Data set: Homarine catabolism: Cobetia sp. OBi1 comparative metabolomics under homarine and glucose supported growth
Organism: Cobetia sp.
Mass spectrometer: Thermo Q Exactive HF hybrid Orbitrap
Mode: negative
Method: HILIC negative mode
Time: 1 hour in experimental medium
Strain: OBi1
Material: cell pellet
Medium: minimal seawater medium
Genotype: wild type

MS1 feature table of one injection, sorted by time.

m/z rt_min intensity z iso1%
61.017 5.84 4.3e4 - -
336.121 5.84 3.2e4 - -
61.001 5.86 1.9e5 - -
129.091 5.86 6.7e4 - -
157.011 5.86 4.0e4 - -
474.286 5.86 3.0e4 - -
200.057 5.87 3.3e4 - -
245.067 5.89 3.3e4 - -
110.024 5.92 8.4e4 - -
139.975 5.93 3.2e4 - -
61.027 5.93 3.1e4 - -
126.055 5.95 2.8e4 - -
115.075 5.96 1.5e5 - -
122.035 5.96 6.6e4 - -
89.013 5.96 3.4e4 - -
227.283 5.96 3.3e4 - -
95.984 5.96 3.1e4 - -
160.051 5.96 2.7e4 - -
289.068 5.98 3.9e4 - -
210.059 5.99 1.5e5 - -
403.148 5.99 3.7e4 - -
103.014 5.99 3.5e4 - -
326.188 5.99 2.8e4 - -
141.000 6.01 1.2e5 - -
93.020 6.01 7.3e4 - -
120.031 6.02 3.8e4 - -
111.008 6.02 3.0e4 - -
101.035 6.04 3.2e4 - -
119.024 6.04 2.8e4 - -
402.092 6.04 2.6e4 - -
337.331 6.05 3.3e4 - -
78.972 6.05 2.7e4 - -
95.975 6.08 1.2e5 - -
279.039 6.08 1.2e5 - -
212.018 6.08 4.8e4 - -
265.045 6.08 4.3e4 - -
61.001 6.10 1.4e5 - -
281.036 6.10 3.4e4 - -
265.149 6.10 3.3e4 - -
132.867 6.12 3.0e4 - -
76.987 6.13 8.0e4 - -
211.278 6.13 3.8e4 - -
104.024 6.13 2.9e4 - -
213.186 6.13 2.8e4 - -
171.067 6.15 9.6e4 - -
133.040 6.15 3.0e4 - -
99.044 6.16 3.1e4 - -
95.013 6.16 2.6e4 - -
381.007 6.18 4.2e4 - -
312.173 6.18 3.0e4 - -
165.078 6.18 2.9e4 - -
227.282 6.18 2.9e4 - -
198.078 6.19 4.5e4 - -
190.073 6.19 3.5e4 - -
61.027 6.23 3.6e4 - -
68.013 6.24 2.0e5 - -
82.029 6.24 2.0e5 - -
138.066 6.24 1.1e5 - -
66.009 6.24 1.1e5 - -
159.067 6.24 8.9e4 - -
65.997 6.24 8.6e4 - -
69.008 6.24 7.8e4 - -
108.019 6.24 7.5e4 - -
108.056 6.24 7.0e4 - -
84.019 6.24 5.0e4 - -
161.083 6.24 3.7e4 - -
107.037 6.24 3.4e4 - -
94.040 6.24 3.2e4 - -
121.051 6.26 1.5e5 - -
214.082 6.26 1.2e5 - -
122.035 6.26 9.2e4 - -
149.046 6.26 6.3e4 - -
162.067 6.26 5.4e4 - -
61.017 6.26 4.2e4 - -
474.286 6.26 3.3e4 - -
133.059 6.26 3.2e4 - -
225.089 6.26 2.8e4 - -
173.046 6.26 2.8e4 - -
157.086 6.26 2.7e4 - -
152.046 6.26 2.6e4 - -
103.998 6.28 2.7e4 - -
171.102 6.29 2.8e4 - -
198.954 6.31 3.0e4 - -
145.051 6.32 2.0e5 - -
136.051 6.32 1.6e5 - -
124.051 6.32 1.3e5 - -
125.035 6.32 8.1e4 - -
135.067 6.32 5.2e4 - -
116.024 6.32 4.5e4 - -
162.078 6.32 3.9e4 - -
139.050 6.32 3.4e4 - -
98.035 6.32 3.0e4 - -
127.050 6.32 2.9e4 - -
163.062 6.34 1.5e5 - -
133.051 6.34 1.4e5 - -
130.040 6.34 1.3e5 - -
148.051 6.34 1.2e5 - -
118.040 6.34 1.1e5 - -
147.067 6.34 1.0e5 - -
131.035 6.34 1.0e5 - -
